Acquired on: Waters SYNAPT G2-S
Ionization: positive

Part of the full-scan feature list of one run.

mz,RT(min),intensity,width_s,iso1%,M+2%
410.1860,5.03,6.9e2,82,-,-
706.4959,5.03,5.6e2,101,-,-
438.3133,5.03,4.6e2,44,-,-
371.3230,5.03,4.4e2,40,-,-
734.5277,5.03,3.9e2,98,-,-
581.3109,5.03,3.8e2,49,-,-
640.5778,5.03,3.8e2,17,-,-
308.2332,5.03,2.9e2,20,-,-
673.3369,5.09,5.4e2,61,-,-
731.5335,5.09,5.0e2,17,-,-
512.4117,5.09,4.5e2,57,-,-
441.3180,5.09,3.5e2,32,-,-
262.9812,5.17,5.1e2,17,-,-
720.5204,5.17,4.9e2,74,-,-
289.1361,5.17,4.3e2,69,-,-
575.4957,5.17,3.9e2,86,-,-
561.3668,5.17,3.8e2,37,-,-
838.2336,5.17,3.7e2,66,-,-
281.0981,5.17,3.6e2,37,-,-
841.6512,5.23,8.0e2,29,-,-
813.6374,5.23,7.8e2,89,-,-
585.2890,5.23,7.1e2,74,-,-
837.6047,5.23,6.0e2,44,-,-
166.1330,5.23,5.1e2,81,-,-
822.7498,5.23,3.9e2,37,-,-
212.2016,5.23,3.2e2,82,-,-
843.6616,5.31,1.3e3,45,-,-
139.1227,5.31,9.0e2,196,-,-
818.6563,5.31,6.8e2,69,-,-
129.1021,5.31,5.4e2,138,-,-
381.1088,5.31,5.1e2,69,-,-
432.2791,5.31,5.0e2,143,-,-
605.3957,5.31,4.9e2,89,-,-
349.3283,5.31,4.7e2,106,-,-
405.2221,5.31,4.0e2,15,-,-
848.7672,5.31,3.3e2,36,-,-
846.7057,5.37,1.1e3,32,-,-
780.1565,5.37,7.5e2,49,-,-
803.6292,5.37,6.4e2,33,-,-
788.5919,5.37,6.2e2,36,-,-
110.0706,5.37,5.8e2,110,-,-
665.4499,5.37,5.7e2,24,-,-
509.3583,5.37,5.7e2,82,-,-
668.6225,5.37,5.6e2,33,-,-
325.2111,5.37,4.5e2,29,-,-
180.1021,5.37,4.3e2,29,-,-
746.5469,5.37,3.9e2,54,-,-
813.6214,5.43,8.0e2,77,-,-
668.6128,5.43,6.7e2,106,-,-
551.3240,5.43,6.4e2,25,-,-
212.1639,5.43,5.2e2,32,-,-
184.1693,5.43,4.7e2,52,-,-
717.3688,5.43,4.0e2,45,-,-
761.5623,5.43,3.7e2,40,-,-
355.2177,5.43,3.2e2,29,-,-
802.6346,5.51,5.9e2,172,-,-
761.6012,5.51,5.5e2,101,-,-
297.2178,5.51,5.5e2,69,-,-
842.6518,5.51,5.2e2,66,-,-
347.3099,5.51,4.8e2,33,-,-
709.4432,5.51,4.2e2,91,-,-
399.3548,5.51,3.9e2,62,-,-
805.4177,5.51,3.8e2,37,-,-
733.5647,5.51,3.5e2,42,-,-
841.6736,5.56,9.4e2,40,-,-
786.6015,5.56,9.2e2,25,-,-
170.1288,5.56,8.8e2,98,-,-
745.5445,5.56,8.7e2,155,-,-
832.6922,5.56,8.5e2,62,-,-
787.5917,5.56,8.4e2,79,-,-
280.1866,5.56,6.8e2,29,-,-
608.3879,5.56,5.6e2,22,-,-
783.1409,5.56,5.3e2,57,-,-
206.1163,5.56,4.9e2,24,-,-
410.1836,5.56,4.7e2,62,-,-
799.6198,5.56,4.3e2,86,-,-
640.5875,5.56,4.3e2,25,-,-
233.1612,5.56,3.9e2,37,-,-
760.5866,5.56,3.7e2,49,-,-
407.3348,5.56,3.6e2,49,-,-
395.1655,5.65,8.7e2,143,-,-
308.2147,5.65,8.0e2,22,-,-
607.3892,5.65,7.6e2,138,-,-
252.1699,5.65,7.1e2,32,-,-
362.3678,5.65,6.5e2,221,-,-
459.2814,5.65,6.1e2,40,-,-
266.1944,5.65,5.3e2,135,-,-
298.3458,5.65,4.1e2,45,-,-
706.5063,5.65,3.8e2,37,-,-
153.0907,5.65,3.0e2,49,-,-
360.1673,5.70,1.1e3,13,-,-
835.5897,5.70,7.7e2,221,-,-
445.2897,5.70,6.9e2,146,-,-
324.2007,5.70,6.5e2,45,-,-
815.6186,5.70,5.6e2,98,-,-
833.6831,5.70,4.1e2,57,-,-
790.5971,5.70,4.0e2,81,-,-
705.5029,5.70,3.9e2,32,-,-
665.4138,5.70,3.9e2,49,-,-
498.2337,5.70,3.5e2,33,-,-
759.5555,5.78,5.6e2,66,-,-
773.5796,5.78,5.4e2,57,-,-
603.5283,5.78,5.3e2,49,-,-
454.2104,5.78,5.3e2,33,-,-
438.3142,5.78,5.1e2,25,-,-
466.3466,5.78,5.0e2,81,-,-
239.1483,5.78,4.3e2,54,-,-
278.9527,5.78,4.0e2,37,-,-
250.1916,5.84,1.3e3,29,-,-
311.2931,5.84,6.0e2,66,-,-
789.6079,5.84,5.8e2,29,-,-
411.2774,5.84,5.7e2,110,-,-
824.5549,5.84,4.5e2,24,-,-
747.5597,5.84,4.3e2,40,-,-
281.1884,5.84,4.0e2,54,-,-
111.0916,5.90,1.0e3,66,-,-
775.6144,5.90,5.5e2,29,-,-
723.5069,5.98,9.1e2,94,-,-
706.1317,5.98,6.4e2,66,-,-
423.2159,5.98,6.1e2,77,-,-
305.1851,5.98,5.7e2,81,-,-
188.1276,5.98,5.3e2,110,-,-
313.3207,5.98,5.2e2,89,-,-
840.6309,5.98,4.6e2,57,-,-
198.1594,5.98,4.4e2,57,-,-
743.5271,5.98,3.9e2,61,-,-
177.1264,5.98,3.7e2,40,-,-
776.5677,5.98,3.5e2,33,-,-
468.3849,5.98,3.1e2,40,-,-
439.1937,6.04,1.1e3,271,-,-
613.1838,6.04,5.1e2,54,-,-
185.1643,6.04,3.3e2,37,-,-
663.4381,6.12,8.8e2,40,-,-
705.1351,6.12,6.6e2,37,-,-
547.3571,6.12,4.7e2,57,-,-
665.4583,6.12,4.5e2,24,-,-
847.6969,6.12,4.4e2,74,-,-
166.1579,6.12,2.9e2,29,-,-
814.6317,6.18,7.7e2,128,-,-
762.5594,6.18,5.1e2,33,-,-
775.6010,6.18,5.1e2,25,-,-
693.1760,6.18,3.8e2,81,-,-
512.4142,6.18,3.1e2,33,-,-
836.2233,6.26,1.0e3,66,-,-
585.2818,6.26,8.0e2,94,-,-
311.2449,6.26,5.9e2,54,-,-
673.3377,6.26,5.7e2,66,-,-
752.2280,6.32,1.1e3,98,-,-
811.6022,6.32,6.4e2,57,-,-
814.6408,6.32,6.0e2,49,-,-
503.3316,6.32,5.2e2,69,-,-
835.6007,6.32,5.1e2,42,-,-
189.1340,6.32,4.6e2,89,-,-
251.0464,6.32,4.3e2,24,-,-
652.4080,6.32,3.9e2,45,-,-
537.4863,6.32,3.5e2,29,-,-
818.6623,6.38,9.7e2,40,-,-
719.5175,6.38,6.7e2,32,-,-
272.1958,6.38,6.5e2,77,-,-
415.2510,6.38,6.4e2,131,-,-
581.3133,6.38,5.8e2,29,-,-
467.1876,6.38,4.4e2,49,-,-
176.1286,6.46,1.1e3,33,-,-
453.2158,6.46,4.6e2,49,-,-
790.5863,6.46,4.0e2,20,-,-
571.2706,6.46,4.0e2,37,-,-
605.3705,6.46,3.6e2,40,-,-
763.2225,6.46,3.3e2,29,-,-
262.9805,6.52,5.5e2,99,-,-
437.2329,6.52,4.9e2,62,-,-
613.1725,6.52,4.6e2,32,-,-
407.3349,6.52,4.2e2,29,-,-
101.0085,6.52,3.5e2,32,-,-
122.9805,6.52,3.4e2,40,-,-
803.6553,6.60,9.3e2,37,-,-
129.1018,6.60,9.0e2,29,-,-
732.5431,6.60,5.6e2,52,-,-
564.3580,6.60,4.9e2,73,-,-
125.0254,6.60,4.7e2,86,-,-
126.0215,6.60,4.0e2,66,-,-
717.3654,6.60,4.0e2,29,-,-
839.6431,6.66,6.3e2,29,-,-
272.1593,6.66,5.3e2,57,-,-
392.9049,6.66,4.0e2,29,-,-
551.3227,6.66,3.5e2,29,-,-
179.0350,6.74,1.1e3,64,-,-
335.1112,6.74,6.7e2,37,-,-
201.1782,6.74,3.8e2,29,-,-
831.6695,6.80,8.3e2,29,-,-
120.9821,6.80,6.1e2,57,-,-
223.2166,6.80,4.5e2,57,-,-
844.6907,6.85,1.2e3,34,-,-
829.6748,6.85,1.1e3,49,-,-
813.6134,6.94,1.2e3,46,-,-
541.2577,6.94,7.1e2,58,-,-
237.2318,6.94,6.1e2,164,-,-
733.5380,6.94,5.6e2,37,-,-
762.2252,6.99,1.3e3,32,-,-
182.1902,6.99,1.2e3,115,-,-
410.2847,6.99,8.8e2,83,-,-
209.1656,6.99,8.0e2,33,-,-
379.1345,6.99,7.2e2,94,-,-
291.0829,6.99,6.7e2,46,-,-
799.6179,6.99,6.5e2,20,-,-
839.6157,6.99,5.5e2,57,-,-
410.1850,6.99,5.1e2,37,-,-
102.0913,7.08,1.2e3,46,-,-
146.1650,7.08,1.1e3,112,-,-
225.1589,7.08,9.9e2,69,-,-
197.1293,7.08,7.1e2,49,-,-
459.2781,7.08,6.9e2,130,-,-
250.1801,7.08,6.4e2,53,-,-
789.6146,7.08,6.1e2,34,-,-
210.1570,7.08,5.8e2,37,-,-
653.3598,7.08,5.4e2,34,-,-
505.1041,7.08,5.2e2,29,-,-
401.2616,7.08,5.0e2,94,-,-
276.1602,7.14,9.9e2,42,-,-
156.1494,7.14,9.9e2,119,-,-
397.2540,7.14,8.8e2,54,-,-
253.1910,7.14,8.6e2,46,-,-
577.3676,7.14,8.4e2,204,-,-
483.2179,7.14,8.4e2,205,-,-
324.1998,7.14,8.0e2,91,-,-
839.6537,7.14,7.5e2,25,-,-
325.2115,7.14,6.3e2,102,-,-
351.1403,7.14,6.2e2,100,-,-
710.1996,7.14,6.2e2,54,-,-
523.2996,7.14,5.4e2,46,-,-
776.6193,7.14,4.7e2,50,-,-
159.1136,7.14,4.6e2,81,-,-
702.4061,7.22,1.3e3,46,50,-
125.0708,7.22,1.2e3,65,-,-
347.1757,7.22,9.7e2,81,-,-
437.2061,7.22,9.6e2,37,-,-
310.2188,7.22,9.6e2,54,-,-
509.3568,7.22,9.1e2,42,-,-
221.1386,7.22,7.8e2,46,-,-
837.6128,7.22,7.4e2,69,-,-
179.1173,7.22,7.3e2,53,-,-
489.3210,7.22,6.9e2,41,-,-
305.1837,7.22,6.6e2,29,-,-
102.9685,7.22,6.3e2,147,-,-
315.1786,7.22,6.3e2,37,-,-
783.1441,7.22,5.6e2,34,-,-
335.1257,7.22,5.3e2,42,-,-
585.3509,7.22,4.8e2,41,-,-
748.5487,7.22,4.4e2,66,-,-
291.1618,7.28,1.4e3,29,-,-
231.0835,7.28,1.3e3,37,-,-
206.1169,7.28,1.3e3,46,-,-
763.2159,7.28,1.2e3,41,-,-
207.0314,7.28,1.1e3,46,-,-
125.1078,7.28,9.7e2,29,-,-
241.2345,7.28,9.3e2,91,-,-
353.2178,7.28,8.9e2,74,-,-
643.3219,7.28,8.6e2,34,-,-
485.2988,7.28,7.4e2,32,-,-
247.0935,7.28,6.7e2,29,-,-
717.5129,7.28,6.6e2,108,-,-
335.1677,7.28,6.5e2,53,-,-
173.0786,7.28,6.2e2,41,-,-
228.1019,7.28,6.2e2,58,-,-
261.1951,7.28,6.1e2,58,-,-
811.5912,7.28,5.9e2,167,-,-
773.5730,7.28,5.9e2,69,-,-
512.4152,7.28,5.7e2,46,-,-
225.1294,7.28,5.5e2,25,-,-
210.1123,7.28,5.0e2,49,-,-
291.2084,7.28,4.8e2,32,-,-
423.1593,7.28,4.4e2,58,-,-
307.0431,7.28,4.1e2,25,-,-
409.1808,7.34,1.3e3,86,-,-
276.1563,7.34,1.3e3,32,-,-
312.2266,7.34,1.2e3,37,-,-
237.1963,7.34,1.1e3,78,-,-
824.5503,7.34,9.8e2,37,-,-
832.6690,7.34,9.6e2,32,-,-
302.2417,7.34,9.2e2,46,-,-
775.6164,7.34,8.8e2,86,-,-
277.1875,7.34,8.6e2,46,-,-
347.1823,7.34,8.6e2,123,-,-
227.1835,7.34,8.5e2,66,-,-
365.2756,7.34,8.4e2,81,-,-
309.1885,7.34,7.8e2,132,-,-
335.1085,7.34,7.7e2,83,-,-
662.2981,7.34,7.6e2,29,-,-
348.1560,7.34,7.6e2,34,-,-
519.1762,7.34,7.6e2,34,-,-
236.1639,7.34,7.3e2,66,-,-
152.1071,7.34,6.9e2,41,-,-
368.8604,7.34,6.5e2,53,-,-
215.1255,7.34,6.0e2,29,-,-
166.1591,7.34,6.0e2,37,-,-
607.4664,7.34,5.8e2,49,-,-
371.0629,7.34,5.4e2,37,-,-
181.1330,7.34,5.3e2,54,-,-
581.3137,7.34,5.1e2,21,-,-
285.1403,7.42,1.2e3,49,-,-
439.1926,7.42,1.1e3,95,-,-
375.0963,7.42,1.1e3,37,-,-
399.2478,7.42,1.0e3,54,-,-
240.9857,7.42,9.0e2,58,-,-
489.3125,7.42,9.0e2,46,-,-
296.1702,7.42,8.9e2,115,-,-
340.2219,7.42,7.9e2,29,-,-
380.2917,7.42,7.9e2,32,-,-
412.2455,7.42,7.7e2,29,-,-
343.0146,7.42,7.7e2,41,-,-
191.1388,7.42,7.6e2,24,-,-
223.0631,7.42,7.5e2,37,-,-
132.1017,7.42,7.3e2,37,-,-
445.2916,7.42,7.3e2,17,-,-
504.1062,7.42,7.2e2,44,-,-
410.2757,7.42,7.0e2,20,-,-
338.9659,7.42,6.9e2,66,-,-
264.1942,7.42,6.3e2,159,-,-
664.4627,7.42,6.2e2,32,-,-
211.1433,7.42,5.9e2,37,-,-
607.3899,7.42,5.7e2,90,-,-
585.2881,7.42,5.6e2,41,-,-
271.1528,7.42,5.1e2,37,-,-
227.2224,7.42,5.0e2,37,-,-
336.9124,7.42,4.9e2,54,-,-
733.5406,7.42,4.4e2,29,-,-
187.1437,7.48,1.3e3,37,-,-
229.1542,7.48,1.3e3,34,-,-
203.1493,7.48,1.3e3,46,-,-
371.2251,7.48,1.2e3,25,-,-
166.1075,7.48,1.2e3,37,-,-
221.0838,7.48,1.2e3,41,-,-
342.0167,7.48,1.2e3,41,-,-
804.6506,7.48,1.1e3,53,-,-
839.6268,7.48,1.0e3,51,-,-
307.2011,7.48,9.8e2,58,-,-
781.1392,7.48,9.6e2,66,-,-
413.2640,7.48,9.5e2,54,-,-
212.1648,7.48,9.1e2,58,-,-
828.6532,7.48,8.3e2,111,-,-
381.1090,7.48,8.1e2,34,-,-
816.6347,7.48,7.5e2,123,-,-
275.1093,7.48,7.3e2,66,-,-
262.1794,7.48,6.8e2,86,-,-
840.6527,7.48,6.1e2,91,-,-
116.0705,7.48,6.1e2,42,-,-
811.5964,7.48,5.3e2,32,-,-
191.0540,7.48,4.7e2,34,-,-
110.0712,7.48,3.7e2,29,-,-
119.0891,7.56,9.2e2,160,-,-
813.6024,7.56,8.6e2,106,-,-
827.6364,7.56,8.5e2,17,-,-
272.1596,7.56,8.3e2,29,-,-
311.2017,7.56,8.0e2,34,-,-
227.1387,7.56,8.0e2,42,-,-
515.5348,7.62,9.5e2,81,-,-
175.1441,7.62,8.6e2,20,-,-
269.2670,7.62,6.7e2,20,-,-
120.9821,7.70,1.2e3,37,-,-
551.6302,7.76,6.6e2,108,-,-
445.2612,7.76,4.4e2,20,-,-
327.3803,7.76,3.9e2,15,-,-
379.2287,7.89,7.0e2,54,-,-
291.0822,7.89,4.5e2,25,-,-
283.2613,7.89,4.4e2,32,-,-
621.3888,7.89,4.0e2,20,-,-
325.1879,7.95,6.1e2,29,-,-
338.9657,7.95,5.9e2,24,-,-
520.3301,7.95,5.3e2,33,-,-
234.1685,7.95,5.1e2,37,-,-
437.2324,7.95,3.3e2,20,-,-
120.1017,8.03,1.2e3,37,-,-
162.8995,8.03,7.4e2,127,-,-
837.2427,8.03,5.5e2,37,-,-
178.1231,8.03,5.1e2,69,-,-
217.1914,8.03,5.0e2,36,-,-
416.8657,8.03,4.9e2,17,-,-
760.5729,8.03,4.9e2,40,-,-
178.8733,8.09,1.3e3,123,-,-
385.2791,8.09,1.3e3,24,-,-
397.2045,8.09,1.1e3,44,-,-
104.9926,8.09,5.5e2,32,-,-
144.9274,8.17,1.3e3,54,-,-
360.9568,8.17,8.2e2,37,-,-
240.9864,8.17,8.1e2,37,-,-
352.8863,8.17,7.5e2,32,-,-
278.9520,8.17,6.9e2,41,-,-
423.2166,8.17,6.0e2,37,-,-
216.1706,8.17,5.3e2,24,-,-
501.2632,8.17,4.8e2,36,-,-
407.2054,8.17,3.9e2,29,-,-
186.1599,8.23,1.4e3,46,-,-
392.9034,8.23,6.7e2,34,-,-
613.1550,8.23,6.2e2,57,-,-
482.7579,8.23,5.9e2,15,-,-
368.8601,8.23,5.9e2,32,-,-
395.1695,8.23,5.6e2,61,-,-
311.2932,8.23,4.6e2,66,-,-
408.2283,8.23,4.6e2,15,-,-
125.0254,8.23,3.8e2,29,-,-
502.2473,8.23,3.7e2,32,-,-
